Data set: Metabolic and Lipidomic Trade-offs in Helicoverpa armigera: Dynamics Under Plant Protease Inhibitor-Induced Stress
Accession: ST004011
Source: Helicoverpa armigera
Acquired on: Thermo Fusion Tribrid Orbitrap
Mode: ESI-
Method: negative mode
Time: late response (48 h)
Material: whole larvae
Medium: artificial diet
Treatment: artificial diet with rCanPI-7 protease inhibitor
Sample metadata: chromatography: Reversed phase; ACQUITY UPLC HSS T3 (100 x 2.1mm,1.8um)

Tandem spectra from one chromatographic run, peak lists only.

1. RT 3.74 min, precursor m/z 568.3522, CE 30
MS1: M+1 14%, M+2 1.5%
224.0695[66]; 225.0729[47]; 226.0742[23]; 242.0795[30]; 281.2487[872]; 282.2520[918]; 283.2550[1000]; 506.3277[41]; 507.3270[53]; 508.3314[394]

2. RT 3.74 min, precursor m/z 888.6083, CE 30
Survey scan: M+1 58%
186.1394[38]; 196.0378[43]; 223.8028[35]; 281.2485[1000]; 293.2124[50]; 402.1285[42]; 409.3839[45]; 415.7454[39]; 478.2939[310]; 587.5212[40]

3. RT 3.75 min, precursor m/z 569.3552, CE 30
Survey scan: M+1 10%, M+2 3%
100.9333[68]; 281.2483[432]; 282.2521[1000]; 283.2552[551]; 284.2578[399]; 400.2028[51]; 485.2822[52]; 507.3284[56]; 508.3329[87]; 509.3322[255]

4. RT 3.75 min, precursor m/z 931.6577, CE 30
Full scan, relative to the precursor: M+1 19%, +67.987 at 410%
148.8101[209]; 148.8160[245]; 148.8220[270]; 148.8274[286]; 148.8343[756]; 148.8403[236]; 148.8459[305]; 148.8516[208]; 409.3070[979]; 410.3101[1000]

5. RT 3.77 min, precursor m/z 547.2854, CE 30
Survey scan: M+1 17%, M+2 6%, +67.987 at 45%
196.0378[40]; 281.2486[355]; 282.2520[1000]; 478.2928[21]; 479.2967[179]

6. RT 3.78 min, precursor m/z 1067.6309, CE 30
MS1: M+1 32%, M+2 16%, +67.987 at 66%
281.2484[1000]; 359.7146[91]; 386.8034[92]; 406.3613[131]; 440.1376[84]; 478.2942[929]; 491.8267[87]; 590.1194[95]; 634.4301[87]; 954.0532[83]

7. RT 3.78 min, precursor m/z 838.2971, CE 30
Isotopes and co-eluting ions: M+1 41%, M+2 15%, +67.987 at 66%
112.9854[1000]; 148.8131[103]; 148.8224[164]; 148.8318[324]; 148.8420[191]; 148.8508[128]; 148.8596[102]; 180.9733[256]; 248.9613[120]; 719.1186[81]

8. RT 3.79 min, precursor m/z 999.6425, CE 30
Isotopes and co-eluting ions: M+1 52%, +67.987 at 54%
196.0378[70]; 281.2486[1000]; 406.8993[36]; 406.9681[28]; 409.3066[56]; 410.3123[35]; 478.2934[412]; 535.2629[24]; 713.9319[25]; 876.0223[26]

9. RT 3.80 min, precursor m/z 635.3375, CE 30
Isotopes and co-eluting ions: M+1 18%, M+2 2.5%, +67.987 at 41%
84.9673[36]; 111.9365[31]; 112.9855[1000]; 113.9888[65]; 231.9263[43]; 273.0150[36]; 284.3067[35]; 313.9142[37]; 592.7640[40]

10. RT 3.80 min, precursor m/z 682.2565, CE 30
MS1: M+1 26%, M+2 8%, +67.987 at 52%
112.9853[59]; 114.1427[36]; 196.0379[84]; 232.1190[30]; 281.2485[1000]; 410.3113[52]; 429.8503[30]; 450.3338[29]; 478.2937[730]; 596.4188[30]

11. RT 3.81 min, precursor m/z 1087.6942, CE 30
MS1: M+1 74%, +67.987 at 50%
84.9302[93]; 107.1262[97]; 281.2488[1000]; 310.0574[95]; 396.9238[112]; 409.4924[216]; 506.3248[902]; 708.1657[111]; 982.4501[114]; 1002.1315[107]

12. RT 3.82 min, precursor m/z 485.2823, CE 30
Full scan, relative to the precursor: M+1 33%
485.2010[5]; 485.2827[1000]
